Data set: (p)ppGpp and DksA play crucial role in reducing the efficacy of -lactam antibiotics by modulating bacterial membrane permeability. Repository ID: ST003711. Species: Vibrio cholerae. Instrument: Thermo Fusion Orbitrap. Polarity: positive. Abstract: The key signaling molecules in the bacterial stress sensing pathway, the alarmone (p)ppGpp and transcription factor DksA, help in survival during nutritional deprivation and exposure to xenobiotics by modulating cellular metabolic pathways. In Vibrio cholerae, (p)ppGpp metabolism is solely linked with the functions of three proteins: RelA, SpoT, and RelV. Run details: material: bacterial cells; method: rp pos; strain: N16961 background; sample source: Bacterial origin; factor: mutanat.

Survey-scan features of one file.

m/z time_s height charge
196.0029 742 8.9e3 -
207.1356 742 4.5e3 -
195.0994 742 4.3e3 -
151.0745 742 4.2e3 -
175.1101 742 3.7e3 -
241.2049 744 7.7e3 -
175.9884 744 6.7e3 -
100.0758 744 5.8e3 -
128.1071 744 4.8e3 -
133.9605 744 4.0e3 -
172.1414 744 3.7e3 -
159.9823 746 1.1e4 -
137.0590 746 4.6e3 -
122.0894 746 4.3e3 -
477.1464 747 2.9e4 -
183.1013 747 7.7e3 -
234.9462 747 6.4e3 -
226.1591 747 5.6e3 -
267.2320 747 4.7e3 -
148.9758 749 2.2e4 -
149.9974 749 1.4e4 -
168.0080 749 9.5e3 -
520.1393 749 5.3e3 -
251.2369 749 3.7e3 -
129.0534 749 3.1e3 -
116.0166 751 5.1e3 -
257.2112 751 4.9e3 -
194.1468 751 4.1e3 -
131.0017 751 3.8e3 -
150.0059 753 1.2e4 -
139.0546 753 1.2e4 -
164.9773 753 5.5e3 -
203.1431 753 5.1e3 -
115.0867 753 3.7e3 -
167.1067 755 1.3e4 -
141.0911 755 1.2e4 -
213.0006 755 1.0e4 -
187.0965 755 4.4e3 -
173.9848 755 4.0e3 -
307.1860 755 4.0e3 -
387.0962 755 3.9e3 -
181.1223 756 6.0e3 -
104.0707 756 4.5e3 -
144.1020 756 3.5e3 -
236.2090 758 4.2e3 -
107.0285 760 8.7e3 -
112.0758 760 5.9e3 -
231.0112 760 4.6e3 -
151.9746 760 4.3e3 -
195.1016 760 3.9e3 -
207.1356 760 3.8e3 -
135.0233 762 2.3e4 -
181.0844 762 4.5e3 -
237.1460 762 4.1e3 -
164.1362 762 3.7e3 -
225.1475 762 3.1e3 -
171.1015 763 6.2e3 -
203.1067 763 4.0e3 -
131.9505 763 4.0e3 -
297.2788 763 3.6e3 -
617.1980 763 3.3e3 -
136.0757 763 3.0e3 -
125.1326 765 5.2e3 -
217.0319 767 1.0e4 -
305.1904 767 7.3e3 -
255.1955 767 5.7e3 -
274.9387 767 4.9e3 -
278.1834 767 3.9e3 -
122.0894 767 3.2e3 -
348.1595 769 8.7e3 -
247.1122 769 4.7e3 -
88.9527 769 4.6e3 -
345.2217 769 4.3e3 -
129.0545 769 4.3e3 -
216.9955 769 3.9e3 -
479.1434 771 6.4e3 -
316.1333 771 4.8e3 -
81.0172 771 3.9e3 -
252.1887 771 3.5e3 -
295.0093 771 3.3e3 -
165.1274 772 4.3e3 -
128.1152 772 3.8e3 -
214.1882 772 3.6e3 -
143.0816 772 3.0e3 -
205.1223 774 5.6e3 -
197.1173 774 4.5e3 -
117.1023 776 4.6e3 -
289.2375 776 4.4e3 -
141.0659 776 4.1e3 -
216.1288 776 3.7e3 -
133.9662 776 3.6e3 -
195.1005 776 3.2e3 -
144.1101 778 5.2e3 -
220.1777 778 4.1e3 -
175.1110 778 3.9e3 -
320.2876 778 3.5e3 -
251.2007 779 4.2e3 -
352.9160 779 3.8e3 -
159.1129 779 3.6e3 -
193.1223 781 4.0e3 -
175.9852 781 3.1e3 -
228.2041 781 3.0e3 -
277.2138 781 2.8e3 -
142.0350 781 2.8e3 -
243.1955 783 4.9e3 -
135.9999 783 4.4e3 -
201.1122 783 4.2e3 -
217.1588 783 4.1e3 -
352.2824 783 3.8e3 -
173.1537 783 3.7e3 -
238.0826 783 3.7e3 -
247.2057 783 3.7e3 -
387.0962 783 3.2e3 -
148.9758 785 2.0e4 -
216.9956 785 5.0e3 -
280.0967 785 4.8e3 -
112.0758 785 4.5e3 -
191.1795 785 3.5e3 -
225.1483 785 3.4e3 -
165.0910 788 2.0e4 -
279.2724 788 3.8e3 -
141.0547 788 3.4e3 -
222.1570 790 2.7e4 -
183.1016 790 8.4e3 -
115.0387 792 4.6e3 -
149.0449 792 3.7e3 -
223.0966 792 3.5e3 -
241.2048 794 5.8e3 -
179.1064 794 4.0e3 -
137.0296 794 3.8e3 -
205.1224 794 3.7e3 -
278.1833 794 3.4e3 -
148.9757 795 2.2e4 -
195.1379 795 5.9e3 -
293.2881 795 4.1e3 -
102.0093 795 3.4e3 -
267.2320 797 4.2e3 -
158.0029 797 4.1e3 -
142.1672 799 3.7e3 -
152.9693 799 3.4e3 -
239.0762 799 3.3e3 -
369.3518 799 2.8e3 -
175.1116 801 4.2e3 -
435.2954 801 3.8e3 -
152.0165 803 4.1e3 -
206.0669 803 3.2e3 -
104.0343 803 3.0e3 -
104.0788 803 3.0e3 -
143.9969 804 5.5e3 -
123.0442 804 4.2e3 -
104.0707 806 3.8e3 -
129.0547 808 6.3e3 -
667.1769 808 3.5e3 -
465.1275 808 3.2e3 -
320.2878 808 3.2e3 -
90.9478 808 2.9e3 -
203.1642 810 6.4e3 -
118.0945 810 4.3e3 -
215.2006 810 4.3e3 -
229.1436 810 3.5e3 -
195.1010 810 3.1e3 -
133.9662 810 2.8e3 -
306.2429 812 4.5e3 -
219.2108 812 3.8e3 -
165.0910 813 2.5e4 -
257.1359 813 3.4e3 -
115.0867 813 3.3e3 -
143.9590 813 3.2e3 -
153.0543 813 3.1e3 -
449.1217 815 5.6e3 -
197.1159 815 2.9e3 -
374.1031 817 7.7e3 -
165.1639 817 5.0e3 -
104.0788 817 3.4e3 -
305.2517 817 3.3e3 -
242.2196 819 3.9e3 -
144.1101 819 2.9e3 -
171.1016 820 6.4e3 -
159.1129 822 4.2e3 -
74.0683 822 3.9e3 -
122.0894 822 3.5e3 -
148.9758 824 2.7e4 -
383.3312 826 2.7e3 -
143.0339 827 3.3e3 -
310.3106 829 3.7e3 -
117.1023 829 2.8e3 -
96.0890 831 3.8e3 -
